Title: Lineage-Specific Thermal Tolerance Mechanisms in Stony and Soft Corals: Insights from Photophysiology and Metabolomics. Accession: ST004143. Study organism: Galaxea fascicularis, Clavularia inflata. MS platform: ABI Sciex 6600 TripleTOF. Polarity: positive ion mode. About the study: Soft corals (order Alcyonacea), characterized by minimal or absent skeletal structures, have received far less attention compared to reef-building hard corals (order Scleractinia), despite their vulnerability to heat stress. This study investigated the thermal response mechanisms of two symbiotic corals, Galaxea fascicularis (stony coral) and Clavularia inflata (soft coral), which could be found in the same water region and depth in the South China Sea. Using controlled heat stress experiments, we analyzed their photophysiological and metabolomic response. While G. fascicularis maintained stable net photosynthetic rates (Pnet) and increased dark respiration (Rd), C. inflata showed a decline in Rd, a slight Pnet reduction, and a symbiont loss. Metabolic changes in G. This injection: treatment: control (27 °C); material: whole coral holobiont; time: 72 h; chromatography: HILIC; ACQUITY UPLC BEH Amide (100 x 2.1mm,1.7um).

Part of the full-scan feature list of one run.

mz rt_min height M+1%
592.190 0.53 1.2e7 -
560.321 0.53 1.1e7 -
709.294 0.53 9.6e6 -
517.194 0.53 9.6e6 -
501.296 0.53 9.4e6 -
477.169 0.53 9.3e6 -
430.125 0.53 8.9e6 -
544.223 0.53 8.2e6 -
579.306 0.53 8.1e6 -
571.203 0.53 7.2e6 -
536.205 0.53 6.6e6 -
444.140 0.53 5.8e6 -
630.339 0.53 4.2e6 -
418.124 0.53 3.9e6 -
572.208 0.54 1.1e7 -
203.179 0.54 8.8e6 -
280.263 0.54 7.8e6 -
618.328 0.54 7.7e6 -
402.130 0.54 4.8e6 -
463.154 0.54 4.7e6 -
587.228 0.54 2.9e6 -
323.087 0.56 1.4e7 -
759.370 0.56 1.3e7 -
505.291 0.56 1.1e7 -
467.142 0.56 9.9e6 -
173.035 0.56 9.8e6 -
278.085 0.56 8.4e6 -
203.045 0.56 8.2e6 -
495.198 0.56 7.9e6 -
219.077 0.56 7.4e6 -
217.024 0.56 7.2e6 -
466.183 0.56 6.7e6 -
567.193 0.56 4.8e6 -
390.130 0.56 4.3e6 -
194.045 0.57 1.4e7 -
641.240 0.57 1.3e7 61
576.317 0.57 1.2e7 -
510.247 0.57 1.1e7 -
626.255 0.57 1.0e7 -
514.203 0.57 5.4e6 -
514.291 0.58 1.5e7 -
582.406 0.58 1.5e7 -
461.213 0.58 1.4e7 -
542.275 0.58 1.4e7 -
350.232 0.58 1.0e7 -
428.243 0.58 1.0e7 -
225.164 0.58 8.6e6 -
565.404 0.58 6.4e6 -
581.400 0.58 6.3e6 -
518.201 0.58 5.8e6 -
343.238 0.58 5.6e6 -
157.101 0.58 5.2e6 -
619.227 0.58 5.0e6 -
524.188 0.58 4.8e6 -
480.162 0.58 4.4e6 -
350.135 0.58 4.3e6 -
199.060 0.59 1.3e7 -
299.201 0.59 1.3e7 -
251.179 0.59 1.3e7 -
152.034 0.59 1.2e7 -
282.279 0.59 1.1e7 -
482.177 0.59 9.6e6 -
484.194 0.59 9.5e6 -
273.097 0.59 9.0e6 -
198.076 0.59 8.3e6 -
185.044 0.59 7.8e6 -
244.082 0.59 7.2e6 -
170.045 0.59 7.1e6 -
171.065 0.59 6.9e6 -
159.117 0.59 6.7e6 -
183.117 0.59 6.5e6 -
201.164 0.59 6.0e6 -
142.050 0.59 5.9e6 -
171.117 0.59 5.8e6 -
517.291 0.59 5.6e6 -
147.117 0.59 4.8e6 -
450.151 0.59 4.6e6 -
253.195 0.59 3.8e6 -
133.101 0.59 3.4e6 -
154.050 0.60 1.5e7 -
499.193 0.60 1.3e7 42
326.122 0.60 1.0e7 -
198.040 0.60 9.0e6 -
86.024 0.60 8.8e6 -
281.113 0.60 8.7e6 -
216.087 0.60 7.7e6 -
299.124 0.60 7.1e6 -
269.226 0.60 7.0e6 -
723.273 0.60 6.1e6 -
214.071 0.60 3.3e6 -
598.224 0.61 1.5e7 -
242.102 0.61 1.4e7 -
478.219 0.61 1.3e7 -
443.351 0.61 8.6e6 -
119.086 0.61 8.5e6 -
612.240 0.61 7.8e6 -
649.236 0.61 7.3e6 -
230.102 0.61 5.9e6 -
406.161 0.61 3.5e6 -
765.283 0.62 1.3e7 -
